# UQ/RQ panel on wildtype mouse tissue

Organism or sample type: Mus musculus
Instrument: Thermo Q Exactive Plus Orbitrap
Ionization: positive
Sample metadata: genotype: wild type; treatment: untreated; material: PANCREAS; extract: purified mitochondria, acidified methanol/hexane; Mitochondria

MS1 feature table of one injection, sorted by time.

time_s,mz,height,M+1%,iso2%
113,833.244,3.1e4,-,-
113,957.528,3.5e4,-,-
113,908.612,2.6e4,-,-
113,744.332,4.4e4,-,-
113,845.460,2.8e4,-,-
114,903.592,3.9e4,-,-
114,803.536,2.7e4,-,-
114,884.529,3.5e4,-,-
114,745.280,2.1e4,-,-
114,798.546,3.3e4,-,-
114,708.507,2.8e4,-,-
114,868.467,3.2e4,-,-
114,833.255,2.7e4,-,-
115,721.557,2.6e4,-,-
115,932.533,2.2e4,-,-
115,773.601,2.6e4,-,-
115,931.515,4.0e4,-,-
115,943.486,3.1e4,-,-
115,846.624,2.1e4,-,-
115,862.545,3.4e4,-,-
116,722.508,2.6e4,-,-
116,886.548,4.0e4,-,-
116,864.565,4.1e4,-,-
116,692.521,2.7e4,-,-
116,821.554,2.6e4,-,-
117,833.256,3.1e4,-,-
117,930.621,3.1e4,-,-
117,600.508,2.9e4,-,-
117,850.497,2.7e4,-,-
117,890.593,6.0e4,36,-
117,844.456,4.3e4,-,-
117,928.582,4.0e4,-,-
117,903.570,3.2e4,-,-
117,845.482,2.5e4,-,-
117,866.470,2.3e4,-,-
117,759.214,4.6e4,-,-
117,759.198,3.8e4,-,-
117,952.772,2.8e4,-,-
117,856.585,2.7e4,-,-
117,745.835,2.3e4,-,-
117,877.572,3.8e4,-,-
117,738.534,4.3e4,-,-
117,864.545,3.7e4,-,-
117,843.669,2.5e4,-,-
117,913.574,2.3e4,-,-
118,824.611,2.3e4,-,-
118,739.554,2.1e4,-,-
118,886.557,4.3e4,-,-
118,833.586,3.8e4,-,-
118,927.516,3.0e4,-,-
118,797.585,5.9e4,-,-
118,820.593,4.0e4,-,-
118,866.676,3.7e4,-,-
118,917.703,2.5e4,-,-
118,869.481,2.2e4,-,-
118,943.485,3.7e4,-,-
118,864.553,3.4e4,-,-
118,717.530,3.1e4,-,-
118,815.536,2.8e4,-,-
118,874.730,7.7e4,-,-
118,878.579,3.9e4,-,-
118,749.527,3.5e4,-,-
118,848.533,3.4e4,-,-
118,930.614,2.8e4,-,-
118,731.589,4.0e4,-,-
118,755.556,3.8e4,-,-
118,912.572,3.8e4,-,-
118,758.798,3.1e4,-,-
118,875.508,2.9e4,-,-
118,635.471,2.8e4,-,-
118,853.527,2.7e4,-,-
118,833.589,4.5e4,-,-
118,758.273,4.2e4,-,-
118,773.597,3.9e4,-,-
118,832.243,3.6e4,-,-
119,744.276,4.9e4,45,-
119,759.265,2.3e4,-,-
119,815.681,7.0e4,-,-
119,878.573,3.7e4,-,-
119,856.581,3.3e4,-,-
119,749.626,3.2e4,-,-
119,827.564,2.7e4,-,-
119,844.618,2.5e4,-,-
119,765.611,2.4e4,-,-
119,842.528,2.7e4,-,-
119,931.505,3.8e4,-,-
119,600.499,3.0e4,-,-
119,866.659,2.9e4,75,-
119,908.610,2.6e4,-,-
119,745.835,2.4e4,-,-
119,839.558,7.5e4,-,-
119,874.476,4.4e4,-,-
119,721.565,2.5e4,-,-
119,774.547,7.9e4,-,-
119,813.673,4.9e4,-,-
119,821.541,2.4e4,-,-
120,815.697,5.4e4,-,-
120,903.599,3.2e4,-,-
120,731.588,3.5e4,-,-
120,820.582,4.1e4,-,-
120,944.483,2.9e4,-,-
120,861.533,3.9e4,-,-
120,620.433,2.9e4,-,-
120,834.239,2.2e4,-,-
121,926.527,5.7e4,-,-
121,829.536,3.4e4,-,-
121,868.470,2.8e4,-,-
121,856.564,2.8e4,-,-
121,773.607,2.7e4,-,-
121,826.580,2.7e4,-,-
121,839.538,8.0e4,-,-
121,864.555,3.6e4,-,-
121,908.619,2.4e4,-,-
122,882.604,2.2e4,-,-
122,874.505,3.1e4,76,-
122,815.705,5.8e4,-,-
122,708.502,2.5e4,-,-
122,829.530,4.1e4,-,-
123,929.578,2.2e4,-,-
123,834.618,7.8e4,47,-
123,815.682,5.4e4,-,-
123,928.603,3.7e4,-,-
123,903.590,3.3e4,-,-
123,866.658,2.1e4,66,-
124,748.528,3.8e4,-,-
124,832.251,3.9e4,-,-
124,600.503,3.0e4,-,-
124,866.678,2.6e4,-,-
124,878.580,3.3e4,47,-
124,835.602,3.3e4,-,-
125,774.524,7.6e4,-,-
125,758.216,6.1e4,-,-
125,926.520,4.4e4,55,-
125,881.612,4.2e4,-,-
125,631.549,3.2e4,-,-
125,815.683,4.7e4,-,-
125,874.479,3.9e4,-,-
125,820.591,3.7e4,-,-
125,864.554,3.5e4,-,-
125,903.594,3.4e4,-,-
125,929.580,2.4e4,-,-
126,815.546,2.8e4,-,-
126,731.589,3.2e4,-,-
126,864.565,3.2e4,81,-
126,877.568,4.8e4,-,-
126,700.527,4.5e4,-,-
126,881.621,3.6e4,-,-
126,861.541,3.1e4,-,-
126,884.532,2.8e4,-,-
127,749.507,3.4e4,-,-
127,944.473,2.7e4,-,-
127,886.550,4.4e4,-,-
127,692.517,3.0e4,-,-
127,908.611,2.5e4,-,-
128,861.540,3.0e4,-,-
128,842.535,2.7e4,-,-
128,600.509,3.6e4,-,-
128,845.481,2.2e4,-,-
129,842.522,2.9e4,-,-
129,839.552,5.8e4,-,-
129,773.610,2.8e4,-,-
129,861.526,2.7e4,-,-
129,850.514,2.3e4,-,-
129,927.516,2.8e4,-,-
129,843.669,3.7e4,-,-
130,691.503,6.4e4,-,-
130,692.509,4.6e4,-,-
130,758.274,4.6e4,-,-
130,706.536,3.0e4,-,-
130,916.532,2.7e4,-,-
130,901.561,2.4e4,-,-
130,857.584,3.0e4,-,-
130,932.524,3.0e4,88,-
131,736.581,7.8e4,-,-
131,874.505,4.5e4,-,-
131,886.551,4.4e4,-,-
131,773.597,3.2e4,-,-
131,758.342,3.0e4,-,-
131,721.577,2.7e4,-,-
131,842.660,7.2e4,-,-
131,926.517,5.0e4,-,-
131,749.624,4.3e4,-,-
131,886.755,3.1e4,-,-
131,872.563,2.6e4,-,-
131,723.504,2.6e4,-,-
131,953.776,2.3e4,-,-
131,813.657,7.5e4,-,-
131,854.585,5.8e4,-,-
131,931.515,5.0e4,-,-
131,654.552,3.7e4,-,-
131,881.588,3.0e4,-,-
131,903.749,2.3e4,-,-
131,875.731,5.4e4,-,-
131,819.588,5.3e4,-,-
131,855.577,3.4e4,-,-
131,849.543,3.3e4,-,-
131,900.557,2.6e4,-,-
131,651.437,2.2e4,-,-
131,896.707,7.9e4,58,-
131,738.542,4.7e4,-,-
131,621.463,3.2e4,-,-
131,870.526,3.2e4,-,-
131,875.512,2.7e4,-,-
131,894.690,2.7e4,-,-
131,678.472,2.2e4,-,-
131,820.515,7.3e4,-,-
131,748.517,4.4e4,-,-
131,865.651,3.8e4,-,-
131,944.485,2.9e4,-,-
131,624.478,2.4e4,-,-
131,765.606,3.2e4,-,-
131,853.531,2.8e4,-,-
132,878.582,5.9e4,-,-
132,615.404,4.2e4,-,-
132,768.844,3.5e4,-,-
132,600.504,3.1e4,-,-
132,868.501,3.1e4,-,-
132,607.553,2.3e4,-,-
132,843.519,3.0e4,-,-
132,683.384,2.8e4,51,-
132,605.452,4.8e4,-,-
132,744.776,4.7e4,-,-
132,731.587,4.1e4,-,-
132,758.798,4.0e4,-,-
132,872.554,3.7e4,-,-
132,950.749,3.7e4,-,-
132,903.569,3.6e4,-,-
132,974.753,3.1e4,-,-
132,677.527,3.1e4,-,-
132,845.481,3.1e4,-,-
132,815.546,4.7e4,-,-
132,821.521,4.6e4,-,-
132,623.467,4.5e4,-,-
132,853.544,3.9e4,-,-
132,773.528,2.7e4,-,-
132,749.525,3.9e4,-,-
132,913.581,2.2e4,-,-
132,848.539,7.0e4,-,-
132,852.545,7.8e4,-,-
132,820.515,7.6e4,-,-
132,741.528,7.3e4,-,-
132,744.831,5.3e4,-,-
132,844.484,4.0e4,-,-
132,952.770,3.8e4,-,-
132,884.747,3.2e4,-,-
132,898.720,3.1e4,-,-
132,892.677,2.3e4,-,-
133,614.399,6.8e4,-,-
133,864.638,6.1e4,-,-
133,604.454,6.0e4,-,-
133,758.854,4.4e4,-,-
133,897.705,4.3e4,-,-
133,867.663,3.0e4,-,-
133,722.507,2.9e4,-,-
133,892.668,2.4e4,-,-
133,884.528,2.3e4,-,-
133,676.526,6.7e4,-,-
133,866.676,6.1e4,-,-
133,914.760,2.4e4,-,-
133,924.728,6.3e4,-,-
133,928.767,3.8e4,-,-
133,932.520,2.5e4,-,-
133,852.534,6.0e4,-,-
133,823.535,4.3e4,-,-
133,744.333,3.9e4,-,-
133,631.556,3.4e4,-,-
133,879.575,2.3e4,-,-
133,842.519,4.4e4,-,-
133,976.765,2.2e4,-,-
133,815.682,7.7e4,-,-
133,759.266,2.6e4,-,-
133,943.486,3.4e4,-,-
133,850.537,3.2e4,-,-
133,913.570,2.6e4,-,-
134,890.596,5.1e4,-,-
134,928.583,3.9e4,-,-
134,765.606,3.5e4,-,-
134,813.664,5.4e4,-,-
134,900.560,2.9e4,-,-
134,773.604,3.1e4,-,-
134,721.575,2.2e4,-,-
135,843.683,3.6e4,-,-
135,846.613,2.9e4,-,-
135,912.572,4.1e4,-,-
135,843.668,2.5e4,-,-
135,853.542,2.4e4,-,-
135,916.529,2.3e4,-,-
135,626.529,3.6e4,-,-
135,864.528,3.0e4,-,-
135,620.434,2.9e4,-,-
135,874.500,3.8e4,-,-
135,815.705,6.5e4,-,-
135,820.588,3.7e4,-,-
135,881.607,3.8e4,72,-
136,834.242,2.2e4,-,-
136,929.582,2.4e4,-,-
136,850.518,2.2e4,-,-
136,773.603,3.3e4,-,-
136,932.502,2.6e4,-,-
136,814.649,7.2e4,-,-
136,844.619,2.7e4,-,-
136,875.509,2.6e4,-,-
136,856.572,2.4e4,-,-
137,928.606,3.8e4,-,-
137,765.613,2.2e4,-,-
137,913.592,2.2e4,-,-
137,850.498,2.3e4,-,-
137,815.683,5.4e4,-,-
137,798.534,4.2e4,-,-
137,844.456,3.6e4,-,-
137,842.532,2.5e4,-,-
138,874.481,4.0e4,-,-
138,930.609,2.6e4,-,-
138,862.541,3.4e4,-,-
138,843.683,2.3e4,-,-
138,835.603,3.2e4,-,-
139,797.580,4.1e4,-,-
139,818.585,7.4e4,-,-
139,844.456,3.3e4,-,-
139,856.570,2.1e4,-,-
139,749.508,2.9e4,-,-
139,854.581,2.8e4,-,-
139,833.582,2.4e4,-,-
139,722.509,2.3e4,-,-
140,815.709,4.8e4,-,-
140,933.533,2.7e4,-,-
140,820.600,2.6e4,-,-
140,764.605,7.9e4,-,-
140,862.533,3.5e4,-,-
140,882.605,2.5e4,-,-
140,731.606,3.4e4,-,-
140,865.576,2.7e4,-,-
140,749.531,2.9e4,-,-
141,930.607,3.3e4,-,-
141,932.517,2.3e4,-,-
141,850.500,2.2e4,-,-
141,765.510,2.1e4,-,-
141,842.549,3.1e4,-,-
141,833.258,2.5e4,-,-
141,844.482,3.3e4,-,-
141,815.685,4.3e4,-,-
141,944.489,2.3e4,-,-
141,877.566,4.3e4,-,-
141,800.565,2.1e4,-,-
142,860.521,7.4e4,-,-
142,758.231,5.9e4,-,-
142,829.525,3.2e4,-,-
142,798.546,2.8e4,-,-
142,944.474,2.6e4,-,-
142,932.531,2.2e4,-,-
142,908.616,2.6e4,-,-
142,891.592,2.3e4,-,-
143,864.559,3.9e4,-,-
143,749.512,3.5e4,-,-
143,731.606,2.9e4,-,-
143,815.709,4.5e4,-,-
143,834.243,2.5e4,-,-
143,815.553,3.2e4,-,-
143,854.571,2.3e4,-,-
143,708.505,3.0e4,-,-
144,748.608,3.2e4,-,-
144,845.480,2.4e4,-,-
144,820.599,3.2e4,-,-
144,884.530,3.1e4,-,-
144,930.621,2.9e4,-,-
144,928.603,4.2e4,-,-
144,844.614,2.6e4,-,-
144,901.561,2.3e4,-,-
145,844.456,3.4e4,-,-
145,884.531,3.2e4,-,-
145,865.587,2.4e4,-,-
146,875.507,2.3e4,-,-
146,957.532,3.1e4,-,-
146,881.618,3.8e4,-,-
146,749.511,3.1e4,-,-
146,846.631,2.5e4,-,-
146,862.539,3.9e4,-,-
146,861.535,3.8e4,-,-
146,842.555,3.5e4,-,-
146,833.247,3.0e4,-,-
146,943.486,2.8e4,-,-
146,834.241,2.7e4,-,-
147,932.515,2.2e4,-,-
147,700.526,3.2e4,-,-
147,865.574,2.7e4,-,-
147,877.565,4.2e4,-,-
147,853.522,2.2e4,-,-
147,957.527,3.0e4,-,-
147,834.257,2.6e4,-,-
147,798.543,2.4e4,-,-
148,933.525,2.1e4,-,-
148,852.499,3.5e4,-,-
148,928.600,4.2e4,-,-
148,865.579,2.7e4,-,-
149,846.614,2.5e4,-,-
149,882.607,2.5e4,-,-
149,748.532,3.6e4,-,-
149,731.599,2.7e4,-,-
149,832.247,3.6e4,-,-
149,834.255,2.4e4,-,-
